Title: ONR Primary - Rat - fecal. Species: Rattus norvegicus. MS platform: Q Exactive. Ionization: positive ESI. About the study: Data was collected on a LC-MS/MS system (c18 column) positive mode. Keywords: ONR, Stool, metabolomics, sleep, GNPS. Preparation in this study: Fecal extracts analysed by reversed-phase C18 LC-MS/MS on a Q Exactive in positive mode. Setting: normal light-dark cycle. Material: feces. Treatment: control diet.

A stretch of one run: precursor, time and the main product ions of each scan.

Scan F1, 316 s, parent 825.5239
413.2666 20 / 435.2486 100 / 436.2527 11

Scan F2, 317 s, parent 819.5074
429.2314 21 / 447.2419 100 / 447.3008 4 / 448.2475 11
470.2594 3

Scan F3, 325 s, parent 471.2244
80.9481 57 / 413.2680 10 / 435.2485 100 / 436.2515 12
447.2428 9 / 448.2476 4 / 465.2552 6 / 471.2190 5

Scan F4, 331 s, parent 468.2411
80.9480 26 / 121.1015 3 / 145.1012 3 / 159.1177 4
427.2160 36 / 433.2329 23 / 445.2264 100 / 446.2301 17
463.2379 4

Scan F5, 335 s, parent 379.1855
192.0462 2 / 301.0025 2 / 379.1855 100

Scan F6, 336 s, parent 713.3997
113.0812 3 / 231.1241 4 / 323.9249 3 / 379.1860 100
379.3839 3 / 380.1900 13 / 397.1979 24 / 470.0962 3
649.3541 4

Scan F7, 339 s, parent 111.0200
55.0548 4 / 69.0704 6 / 77.9989 10 / 87.0043 100
88.0044 48 / 96.0095 10 / 97.0098 23

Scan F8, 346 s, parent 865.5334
76.9018 3 / 80.9481 100 / 82.9452 18 / 94.0958 3
158.0820 4 / 258.1633 4 / 286.2516 4 / 437.2646 17
473.2390 32

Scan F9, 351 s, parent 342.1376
171.0331 14 / 189.0435 31 / 201.0432 8 / 207.0548 9
301.1110 23 / 319.1219 100 / 320.1240 13 / 337.1328 27
342.1389 7

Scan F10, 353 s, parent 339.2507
81.0698 3 / 95.0858 4 / 253.1956 16 / 321.1828 100
321.2584 12 / 322.1870 15 / 339.2467 42

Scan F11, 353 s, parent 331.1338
95.0859 3 / 121.1010 5 / 152.9948 3 / 194.0672 4
267.1746 4 / 313.1793 4 / 331.1340 100

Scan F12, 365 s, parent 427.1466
95.0855 3 / 149.0964 26 / 359.1598 100 / 360.1644 13

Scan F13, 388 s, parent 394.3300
55.9049 5 / 80.9485 5 / 279.8011 7 / 304.2630 13
309.1236 7 / 394.3307 100

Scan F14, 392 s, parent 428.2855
51.9211 3 / 54.9433 3 / 95.0857 7 / 107.0856 4
121.1009 4 / 135.1170 4 / 149.0959 4 / 161.1331 6
216.2159 4 / 294.1807 4 / 410.3464 6 / 428.2859 100

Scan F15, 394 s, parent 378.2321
72.9035 4 / 159.0666 5 / 179.0707 7 / 239.9513 5
243.0907 22 / 261.1001 7 / 319.1933 37 / 337.2054 100
338.2079 6 / 355.2156 58 / 356.2194 7

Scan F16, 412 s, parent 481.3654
99.8802 5 / 100.1173 5 / 104.0762 5 / 123.1582 5
222.8076 6 / 245.2829 7 / 345.2386 69 / 346.2404 7
481.3673 100

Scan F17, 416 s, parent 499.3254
59.0693 2 / 63.9576 2 / 90.9772 9 / 99.9643 2
158.9647 5 / 207.1002 3 / 226.9522 4 / 353.4307 2
499.3188 100

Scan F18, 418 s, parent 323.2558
57.0704 9 / 62.0607 5 / 69.0704 11 / 81.0703 5
83.0856 5 / 85.1010 6 / 95.0862 5 / 97.1015 6
247.2432 10 / 323.2563 100

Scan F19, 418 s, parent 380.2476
80.9486 3 / 189.0075 3 / 257.8174 3 / 321.2104 55
322.2141 4 / 339.1833 8 / 339.2213 100 / 340.2264 7
357.2320 51

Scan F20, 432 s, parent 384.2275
79.1117 3 / 159.1160 3 / 160.0335 3 / 186.0658 12
221.1516 56 / 315.9346 3 / 343.2219 33 / 344.2253 3
384.2281 100

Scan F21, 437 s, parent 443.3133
61.8855 6 / 78.0049 5 / 90.9768 32 / 165.0912 30
187.1117 8 / 372.7861 8 / 440.0877 7 / 443.3151 100

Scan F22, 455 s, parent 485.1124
187.0368 12 / 297.7887 4 / 321.2744 13 / 424.4796 3
431.0466 4 / 485.1139 100

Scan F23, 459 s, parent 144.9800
62.9295 17 / 103.9556 11 / 121.9663 100 / 144.9823 5

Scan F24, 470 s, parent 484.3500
321.2763 49 / 322.2770 3 / 349.2085 2 / 484.3512 100

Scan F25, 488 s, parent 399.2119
57.0680 6 / 57.0704 45 / 68.8860 5 / 68.9691 6
199.0732 12 / 354.3163 6 / 372.9301 7 / 399.2108 100

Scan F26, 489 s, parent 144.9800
62.9296 18 / 103.9558 11 / 121.9663 100 / 144.9824 6

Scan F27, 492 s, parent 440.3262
62.0896 1 / 90.9766 2 / 158.0340 20 / 158.9633 1
160.0501 1 / 305.2820 8 / 381.8553 1 / 440.3268 100

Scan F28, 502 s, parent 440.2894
50.8982 3 / 60.9695 3 / 81.0699 3 / 90.9768 7
113.8436 3 / 158.0335 4 / 158.9650 3 / 172.0497 7
209.8917 3 / 213.0885 5 / 291.2293 42 / 292.2334 3
440.2846 100

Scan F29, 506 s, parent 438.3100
52.9846 5 / 141.9735 7 / 274.0956 7 / 289.2505 16
303.2667 29 / 376.4063 7 / 391.2343 7 / 438.3110 100

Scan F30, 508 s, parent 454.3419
172.0499 14 / 174.0660 1 / 182.8951 1 / 213.0892 3
250.7457 1 / 250.8830 1 / 305.2812 9 / 306.2834 1
454.3424 100

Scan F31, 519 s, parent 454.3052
55.9611 2 / 97.9450 2 / 172.0501 3 / 182.8949 2
186.0655 9 / 187.0730 2 / 190.0433 2 / 291.2297 35
305.2230 2 / 454.3003 100

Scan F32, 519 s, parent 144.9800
62.9296 18 / 103.9557 12 / 121.9663 100 / 144.9824 6

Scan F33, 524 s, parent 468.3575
73.9695 2 / 90.9766 2 / 128.9861 2 / 186.0657 13
195.1341 2 / 305.2810 8 / 334.0668 2 / 468.3584 100

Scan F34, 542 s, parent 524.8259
79.9451 5 / 132.8611 5 / 181.1701 6 / 184.8892 100
252.8766 73 / 253.8763 6 / 320.8639 30

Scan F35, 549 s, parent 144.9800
62.9296 20 / 103.9558 11 / 121.9663 100 / 144.9825 6

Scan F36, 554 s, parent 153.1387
88.0043 25 / 89.0022 48 / 97.0099 13 / 98.0072 19
100.0140 19 / 101.0115 6 / 111.9679 4 / 112.0183 5
115.9642 3 / 117.9598 15 / 118.9673 3 / 126.0659 4
135.9704 3 / 153.1389 100

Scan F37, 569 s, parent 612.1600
73.0472 10 / 91.0576 17 / 155.0446 8 / 223.0642 57
224.0625 9 / 225.0436 34 / 281.0520 11 / 299.0620 100
300.0619 12 / 355.0717 51 / 446.1204 8 / 451.1977 8
456.0586 9 / 495.8492 8

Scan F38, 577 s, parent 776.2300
73.0472 48 / 91.0575 100 / 149.0453 12 / 167.0561 30
223.0643 39 / 225.0432 30 / 281.0507 12 / 285.0098 64
299.0622 78 / 355.0704 81 / 356.0711 12 / 359.0290 48
371.1028 32 / 429.0889 16

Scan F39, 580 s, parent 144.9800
62.9296 19 / 103.9557 10 / 121.9663 100 / 144.9823 5

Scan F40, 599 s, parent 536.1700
73.0472 11 / 91.0575 20 / 149.0452 16 / 167.0557 42
195.9709 10 / 239.0956 10 / 263.9590 7 / 281.0506 13
283.0304 6 / 299.0618 100 / 300.0620 11 / 344.9773 11
359.0292 9 / 415.0379 11

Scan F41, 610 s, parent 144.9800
62.9296 19 / 103.9557 12 / 121.9663 100 / 144.9824 6

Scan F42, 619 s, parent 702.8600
57.9486 3 / 78.0115 3 / 90.9767 56 / 132.9203 4
158.9643 69 / 226.9521 100 / 454.5079 5 / 513.1736 4

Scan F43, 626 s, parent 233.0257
70.9911 6 / 87.9770 44 / 104.0083 100 / 105.0040 8
147.0146 32 / 191.0771 7

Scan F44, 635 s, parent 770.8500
58.0261 5 / 90.9769 41 / 158.9643 64 / 226.9520 100
294.3543 7 / 413.3567 7 / 649.0974 8

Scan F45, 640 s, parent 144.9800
62.9296 18 / 103.9557 11 / 121.9663 100 / 144.9824 6

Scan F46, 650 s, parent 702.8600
90.9768 48 / 111.0043 4 / 158.9643 63 / 226.9520 100
362.9278 9 / 392.1365 4 / 460.4640 3 / 470.7382 4

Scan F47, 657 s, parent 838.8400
90.9768 48 / 156.8213 7 / 158.9641 55 / 226.9523 100
699.9908 7 / 761.5620 9

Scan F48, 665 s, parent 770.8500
54.0084 5 / 90.9768 68 / 91.0415 5 / 158.9646 57
226.9522 100 / 294.9384 8 / 304.1371 6 / 362.9281 9
408.3969 6

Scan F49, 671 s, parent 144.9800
62.9296 17 / 103.9557 11 / 121.9663 100 / 144.9823 6

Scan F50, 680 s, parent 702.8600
90.9769 42 / 158.9643 61 / 226.9519 100 / 294.9375 7
362.9267 16

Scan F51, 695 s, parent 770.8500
90.9768 62 / 158.9644 75 / 196.7755 8 / 226.9518 100
362.9264 10

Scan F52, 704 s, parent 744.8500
64.9778 51 / 90.9768 4 / 200.9524 100 / 226.9525 3
336.9265 18 / 404.9154 6

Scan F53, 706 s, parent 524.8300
77.0513 3 / 184.8893 100 / 252.8769 65 / 275.9074 4
320.8635 44 / 388.8496 5 / 419.0123 4

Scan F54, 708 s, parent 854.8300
64.9778 36 / 90.9769 27 / 158.9642 19 / 174.9533 100
195.8683 4 / 200.9525 79 / 226.9517 20 / 242.9421 25
292.7317 4 / 298.1812 4 / 310.9271 46 / 378.9166 28
446.9035 14 / 514.8866 4

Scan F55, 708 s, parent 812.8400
64.9779 50 / 90.9767 10 / 158.9647 8 / 200.9524 100
226.9516 8 / 336.9269 25 / 404.9169 6

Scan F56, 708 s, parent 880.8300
64.9778 40 / 90.9768 13 / 158.9642 9 / 200.9523 100
226.9519 11 / 336.9271 20 / 404.9153 8

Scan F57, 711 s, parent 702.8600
63.9903 6 / 65.8848 6 / 90.9767 45 / 158.9642 63
226.9519 100 / 362.9261 12

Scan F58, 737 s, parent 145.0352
62.9296 10 / 84.9599 65 / 97.0077 7 / 102.9704 11
103.9556 6 / 121.9663 65 / 122.0194 100 / 126.9557 3
